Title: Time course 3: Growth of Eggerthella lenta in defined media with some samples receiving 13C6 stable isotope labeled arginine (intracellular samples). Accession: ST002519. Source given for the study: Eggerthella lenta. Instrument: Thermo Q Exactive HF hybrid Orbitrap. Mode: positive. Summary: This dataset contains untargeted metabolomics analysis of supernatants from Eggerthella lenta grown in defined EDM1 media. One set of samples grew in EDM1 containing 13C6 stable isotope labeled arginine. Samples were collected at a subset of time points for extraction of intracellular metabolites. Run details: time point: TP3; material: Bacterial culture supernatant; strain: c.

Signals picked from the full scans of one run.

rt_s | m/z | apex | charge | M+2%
493 | 218.2120 | 3.7e4 | - | -
495 | 494.8122 | 2.8e5 | - | -
495 | 241.9722 | 9.8e4 | - | -
495 | 130.1591 | 7.5e4 | - | -
495 | 263.9546 | 5.4e4 | - | -
496 | 75.0997 | 3.0e5 | - | -
496 | 139.0503 | 4.5e4 | - | -
496 | 195.1229 | 4.4e4 | - | -
496 | 215.0772 | 3.8e4 | - | -
496 | 215.0348 | 3.7e4 | - | -
496 | 128.1071 | 5.3e4 | - | -
496 | 209.0923 | 3.5e4 | - | -
497 | 60.0446 | 3.5e5 | - | -
497 | 161.0923 | 5.1e4 | - | -
497 | 90.0550 | 3.8e5 | - | -
497 | 215.1051 | 9.7e4 | - | -
497 | 140.1434 | 5.0e4 | - | -
498 | 216.0738 | 6.2e4 | - | -
499 | 198.1769 | 2.3e5 | - | -
499 | 200.0743 | 5.2e4 | - | -
499 | 95.0492 | 2.5e5 | - | -
499 | 101.1074 | 1.7e5 | - | -
499 | 142.9482 | 8.8e4 | - | -
499 | 214.0565 | 7.7e4 | - | -
499 | 197.9467 | 7.0e4 | - | -
499 | 120.0032 | 6.7e4 | - | -
499 | 89.0710 | 4.9e4 | - | -
499 | 196.1484 | 3.7e4 | - | -
499 | 206.0668 | 3.6e4 | - | -
500 | 70.0652 | 2.2e5 | - | -
500 | 88.0758 | 2.0e5 | - | -
500 | 102.1278 | 1.8e5 | - | -
500 | 100.1121 | 1.6e5 | - | -
500 | 76.0394 | 1.4e5 | - | -
500 | 180.1245 | 1.3e5 | - | -
500 | 223.9880 | 8.5e4 | - | -
500 | 98.0965 | 7.4e4 | - | -
500 | 119.0856 | 6.3e4 | - | -
500 | 164.9301 | 4.5e4 | - | -
500 | 74.0852 | 3.6e4 | - | -
500 | 132.0656 | 3.5e4 | - | -
501 | 60.0446 | 3.8e5 | - | -
501 | 214.0349 | 2.5e5 | - | -
501 | 214.9718 | 1.5e5 | - | -
501 | 213.2130 | 1.4e5 | - | -
501 | 103.9556 | 7.5e4 | - | -
501 | 198.1961 | 5.8e4 | - | -
501 | 107.9668 | 5.4e4 | - | -
501 | 304.8940 | 4.2e4 | - | -
501 | 209.9458 | 4.1e4 | - | -
501 | 220.8916 | 3.9e4 | - | -
501 | 239.1494 | 3.8e4 | - | -
501 | 158.1177 | 4.6e5 | - | -
501 | 198.1769 | 2.6e5 | - | -
501 | 216.0806 | 9.8e4 | - | -
501 | 195.1230 | 3.7e4 | - | -
501 | 172.9567 | 3.6e4 | - | -
502 | 111.0918 | 2.2e5 | - | -
502 | 90.9767 | 6.4e4 | - | -
502 | 199.9753 | 5.1e4 | - | -
502 | 606.3706 | 4.7e4 | - | -
502 | 277.9102 | 4.0e4 | - | -
503 | 70.0652 | 2.4e5 | - | -
503 | 73.0761 | 1.1e5 | - | -
503 | 196.1526 | 6.5e4 | - | -
504 | 214.1121 | 1.7e5 | - | -
504 | 214.0520 | 8.2e4 | - | -
504 | 132.1044 | 3.8e4 | - | -
504 | 90.0550 | 3.9e5 | - | -
504 | 100.1121 | 1.3e5 | - | -
504 | 319.1140 | 3.8e4 | - | -
506 | 196.1657 | 3.9e5 | - | -
506 | 75.0997 | 2.9e5 | - | -
506 | 158.0345 | 3.7e4 | - | -
507 | 75.0999 | 4.0e5 | - | -
507 | 494.8121 | 2.5e5 | - | -
507 | 198.1814 | 1.6e5 | - | -
507 | 158.0242 | 1.4e5 | - | -
507 | 231.1108 | 1.2e5 | - | -
507 | 219.0481 | 6.0e4 | - | -
507 | 453.7860 | 5.7e4 | - | -
507 | 162.9071 | 5.4e4 | - | -
507 | 562.3444 | 5.3e4 | - | -
507 | 196.1530 | 5.2e4 | - | -
507 | 198.1951 | 4.8e4 | - | -
508 | 218.0913 | 5.7e4 | - | -
508 | 158.0192 | 4.8e4 | - | -
508 | 512.8233 | 3.8e4 | - | -
509 | 470.8123 | 6.8e4 | - | -
510 | 166.0533 | 3.3e5 | - | -
510 | 214.1088 | 2.8e5 | - | -
510 | 196.1802 | 1.8e5 | - | -
510 | 128.1183 | 1.5e5 | - | -
510 | 117.1023 | 8.5e4 | - | -
510 | 196.1203 | 6.2e4 | - | -
510 | 139.0503 | 5.6e4 | - | -
510 | 159.0266 | 3.8e4 | - | -
510 | 197.1679 | 9.2e4 | - | -
511 | 218.1252 | 1.3e5 | - | -
511 | 196.1175 | 5.0e4 | - | -
511 | 495.8147 | 4.0e4 | - | -
512 | 196.1516 | 6.6e4 | - | -
512 | 214.2038 | 4.4e4 | - | -
512 | 60.0446 | 3.5e5 | - | -
512 | 214.0703 | 3.2e5 | - | -
512 | 70.0652 | 2.2e5 | - | -
512 | 84.0444 | 1.3e5 | - | -
512 | 191.0406 | 4.9e4 | - | -
512 | 132.1044 | 4.8e4 | - | -
513 | 75.0998 | 3.8e5 | - | -
513 | 214.0321 | 3.4e5 | - | -
513 | 105.0448 | 1.7e5 | - | -
513 | 214.1156 | 1.4e5 | - | -
513 | 115.1231 | 9.4e4 | - | -
513 | 170.0273 | 7.0e4 | - | -
513 | 119.0856 | 6.2e4 | - | -
513 | 195.1224 | 3.9e4 | - | -
513 | 104.1070 | 3.6e4 | - | -
515 | 258.1102 | 3.4e5 | - | -
515 | 169.0586 | 7.4e4 | - | -
515 | 251.1753 | 4.7e4 | - | -
515 | 241.2281 | 3.6e4 | - | -
516 | 181.1391 | 4.5e5 | - | -
516 | 90.0550 | 4.3e5 | - | -
516 | 128.0319 | 3.9e5 | - | -
516 | 265.0122 | 3.3e5 | - | -
516 | 214.1494 | 2.6e5 | - | -
516 | 286.9937 | 2.0e5 | - | -
516 | 122.0813 | 1.5e5 | - | -
516 | 158.0239 | 1.5e5 | - | -
516 | 100.1121 | 1.4e5 | - | -
516 | 205.9747 | 1.3e5 | - | -
516 | 264.0045 | 9.1e4 | - | -
516 | 370.0543 | 8.8e4 | - | -
516 | 214.0518 | 8.0e4 | - | -
516 | 372.0550 | 7.3e4 | - | -
516 | 391.0287 | 7.0e4 | - | -
516 | 175.1191 | 6.4e4 | - | -
516 | 392.0364 | 5.9e4 | - | -
516 | 257.9467 | 5.8e4 | - | -
516 | 279.9280 | 5.6e4 | - | -
516 | 267.0120 | 5.6e4 | - | -
516 | 451.0525 | 4.8e4 | - | -
516 | 214.0353 | 1.9e5 | - | -
516 | 346.0096 | 1.9e5 | - | -
516 | 130.0864 | 1.6e5 | - | -
516 | 369.0464 | 9.0e4 | - | -
516 | 200.9963 | 5.3e4 | - | -
516 | 214.1295 | 5.2e4 | - | -
516 | 414.0186 | 4.8e4 | - | -
516 | 394.0369 | 3.9e4 | - | -
516 | 121.0842 | 3.7e4 | - | -
517 | 150.0139 | 2.4e5 | - | -
517 | 198.1961 | 6.5e4 | - | -
517 | 214.1550 | 5.8e4 | - | -
517 | 207.9760 | 4.1e4 | - | -
517 | 250.1777 | 3.6e4 | - | -
517 | 75.0999 | 3.5e5 | - | -
517 | 268.2057 | 1.4e5 | - | -
517 | 214.2115 | 5.3e4 | - | -
517 | 204.9666 | 4.5e4 | - | -
519 | 214.1456 | 2.9e5 | - | -
519 | 227.9568 | 1.4e5 | - | -
519 | 196.2209 | 6.2e4 | - | -
519 | 195.1230 | 5.1e4 | - | -
519 | 196.1872 | 4.6e4 | - | -
519 | 90.9767 | 4.4e4 | - | -
520 | 196.1657 | 3.3e5 | - | -
520 | 196.1616 | 2.6e5 | - | -
520 | 196.1549 | 7.3e4 | - | -
520 | 78.0423 | 5.5e4 | - | -
520 | 200.0744 | 5.3e4 | - | -
521 | 172.1334 | 4.2e4 | - | -
521 | 164.9301 | 3.5e4 | - | -
521 | 231.1029 | 6.9e4 | - | -
521 | 193.9298 | 4.2e4 | - | -
521 | 199.9754 | 3.8e4 | - | -
522 | 95.0492 | 2.7e5 | - | -
522 | 214.1122 | 1.9e5 | - | -
522 | 102.0550 | 1.2e5 | - | -
522 | 98.0713 | 1.0e5 | - | -
522 | 196.1561 | 9.3e4 | - | -
522 | 215.0775 | 4.2e4 | - | -
522 | 153.0774 | 3.6e4 | - | -
523 | 130.0501 | 2.7e5 | - | -
523 | 84.0445 | 1.4e5 | - | -
523 | 192.0240 | 8.9e4 | - | -
523 | 101.0791 | 1.3e5 | - | -
523 | 214.0540 | 1.1e5 | - | -
523 | 606.8726 | 3.6e4 | - | -
524 | 60.0446 | 3.5e5 | - | -
524 | 228.2323 | 3.9e4 | - | -
525 | 90.0551 | 4.1e5 | - | -
525 | 121.0874 | 1.8e5 | - | -
525 | 121.0649 | 6.5e4 | - | -
525 | 242.1769 | 6.1e4 | - | -
525 | 74.0930 | 5.3e4 | - | -
525 | 159.0267 | 4.8e4 | - | -
525 | 305.2287 | 3.9e4 | - | -
525 | 75.0999 | 3.2e5 | - | -
